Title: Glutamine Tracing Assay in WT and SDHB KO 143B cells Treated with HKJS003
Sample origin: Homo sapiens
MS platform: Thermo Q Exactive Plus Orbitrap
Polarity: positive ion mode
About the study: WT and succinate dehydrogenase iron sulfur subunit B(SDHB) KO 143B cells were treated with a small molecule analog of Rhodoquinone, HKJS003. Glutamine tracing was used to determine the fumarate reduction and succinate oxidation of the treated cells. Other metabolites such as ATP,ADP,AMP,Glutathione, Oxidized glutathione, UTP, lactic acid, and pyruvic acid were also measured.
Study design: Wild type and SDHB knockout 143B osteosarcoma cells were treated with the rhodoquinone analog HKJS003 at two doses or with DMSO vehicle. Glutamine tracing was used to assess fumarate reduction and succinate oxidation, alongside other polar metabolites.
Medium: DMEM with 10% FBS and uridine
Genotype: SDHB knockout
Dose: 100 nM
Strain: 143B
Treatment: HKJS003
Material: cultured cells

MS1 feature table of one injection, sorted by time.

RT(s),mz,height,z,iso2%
323,86.100,3.5e5,-,-
323,132.110,3.3e5,-,-
323,86.094,2.6e5,-,-
323,786.600,2.2e5,1,-
323,132.151,1.5e5,-,-
323,319.116,1.1e5,-,-
323,86.091,8.7e4,-,-
323,416.260,7.0e4,-,-
323,272.070,6.5e4,-,-
323,383.218,6.4e4,-,-
323,348.174,6.2e4,-,-
323,177.063,5.8e4,-,-
323,128.082,5.6e4,-,-
323,243.074,5.5e4,-,-
323,170.118,4.1e4,-,-
323,267.135,4.0e4,-,-
323,813.684,3.9e4,-,-
323,246.145,3.9e4,-,-
323,178.127,3.9e4,-,-
323,285.180,3.6e4,-,-
324,760.585,3.3e5,1,-
324,107.967,1.4e5,-,-
324,105.045,1.3e5,-,-
324,326.192,1.0e5,-,-
324,271.073,8.7e4,-,-
324,85.077,8.0e4,-,-
324,261.043,7.5e4,-,-
324,744.589,7.4e4,-,-
324,262.111,7.0e4,-,-
324,213.094,6.4e4,-,-
324,86.071,5.9e4,-,-
324,158.060,5.1e4,-,-
324,706.538,4.4e4,-,-
324,429.198,4.1e4,-,-
324,168.069,3.9e4,-,-
324,190.050,3.8e4,-,-
324,473.305,3.6e4,-,-
324,294.181,2.9e4,-,-
326,134.106,5.7e5,1,-
326,203.082,4.9e5,1,-
